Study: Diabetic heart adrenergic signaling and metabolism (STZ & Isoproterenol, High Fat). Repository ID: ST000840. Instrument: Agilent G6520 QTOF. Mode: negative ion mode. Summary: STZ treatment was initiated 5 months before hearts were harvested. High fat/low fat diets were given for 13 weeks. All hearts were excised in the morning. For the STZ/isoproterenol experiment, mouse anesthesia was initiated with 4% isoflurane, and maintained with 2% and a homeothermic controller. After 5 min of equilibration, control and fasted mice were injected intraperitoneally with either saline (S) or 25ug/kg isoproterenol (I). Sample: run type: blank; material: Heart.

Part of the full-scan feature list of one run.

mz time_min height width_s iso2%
418.278 3.69 1.4e3 9 -
181.061 3.70 3.7e3 51 -
457.267 3.70 2.4e3 6 -
774.531 3.70 2.1e3 11 -
261.211 3.70 1.9e3 10 -
953.738 3.70 1.8e3 8 -
861.515 3.70 1.4e3 4 -
242.986 3.72 4.2e3 7 -
559.449 3.72 2.9e3 8 -
748.502 3.72 2.8e3 61 -
850.474 3.72 2.2e3 102 -
263.009 3.72 1.7e3 7 -
240.972 3.72 1.6e3 5 -
351.304 3.72 1.5e3 6 -
849.475 3.74 2.2e3 109 -
391.331 3.74 1.9e3 12 -
372.295 3.74 1.6e3 9 -
413.183 3.74 1.5e3 10 -
750.530 3.74 1.5e3 11 -
746.494 3.74 1.3e3 37 -
265.205 3.75 5.5e3 10 -
287.011 3.75 4.4e3 9 -
135.037 3.75 3.5e3 9 -
533.435 3.75 3.2e3 7 -
237.211 3.75 3.0e3 7 -
425.350 3.75 2.0e3 6 -
371.266 3.75 1.9e3 8 -
778.509 3.75 1.6e3 4 -
481.292 3.75 1.5e3 22 -
467.302 3.77 3.2e3 11 28
161.036 3.77 2.9e3 66 -
929.737 3.77 2.1e3 8 -
408.292 3.77 1.3e3 7 -
455.355 3.79 3.7e3 10 -
467.300 3.79 3.2e3 6 -
311.144 3.79 2.6e3 29 -
394.278 3.79 1.9e3 8 -
661.374 3.79 1.7e3 12 -
1093.957 3.80 5.2e3 8 -
473.330 3.80 3.9e3 9 -
1174.182 3.80 2.9e3 10 -
347.243 3.80 2.2e3 9 -
352.014 3.80 1.7e3 7 -
150.050 3.80 1.4e3 6 -
181.057 3.82 4.6e3 7 -
599.210 3.84 2.0e3 38 -
425.342 3.84 1.8e3 7 -
353.326 3.85 5.9e3 17 -
378.086 3.85 4.3e3 9 -
285.092 3.85 1.8e3 9 -
333.200 3.85 1.7e3 14 -
368.266 3.85 1.7e3 7 -
247.158 3.87 4.3e3 11 -
415.305 3.87 3.1e3 9 -
311.148 3.87 2.3e3 7 -
269.135 3.87 1.9e3 22 -
407.253 3.87 1.8e3 8 -
211.992 3.87 1.4e3 7 -
345.228 3.88 6.0e3 13 -
441.119 3.88 2.3e3 9 -
1148.168 3.90 4.0e3 9 -
342.249 3.90 2.9e3 7 -
427.207 3.90 2.7e3 12 -
323.176 3.90 2.2e3 5 -
329.239 3.90 1.5e3 20 -
244.053 3.90 1.4e3 33 -
108.016 3.92 4.3e3 9 -
193.080 3.92 2.7e3 11 -
379.340 3.92 1.9e3 20 -
453.342 3.92 1.4e3 22 -
411.168 3.93 4.2e3 10 -
531.274 3.93 1.7e3 10 -
203.989 3.95 2.0e3 6 -
93.029 3.95 1.6e3 35 -
128.063 3.97 2.6e3 68 -
838.511 3.97 1.5e3 16 -
509.270 3.98 5.3e3 11 -
499.274 3.98 1.4e3 12 -
229.135 4.00 3.7e3 9 -
311.142 4.00 2.6e3 18 -
157.115 4.00 2.5e3 10 -
330.042 4.02 4.5e3 10 -
794.499 4.02 3.1e3 15 -
101.018 4.02 2.1e3 59 -
443.115 4.02 2.0e3 28 -
795.491 4.02 1.9e3 16 -
816.553 4.02 1.7e3 6 -
291.182 4.02 1.7e3 10 -
653.469 4.02 1.6e3 28 -
355.190 4.03 3.8e3 11 40
764.497 4.03 3.1e3 23 -
367.339 4.03 1.9e3 16 -
746.512 4.03 1.6e3 32 -
508.265 4.03 1.4e3 5 -
377.072 4.03 1.4e3 17 -
206.985 4.05 4.9e3 7 -
507.254 4.05 4.1e3 12 -
588.418 4.05 3.8e3 30 -
441.115 4.05 3.2e3 33 -
483.259 4.05 2.6e3 13 -
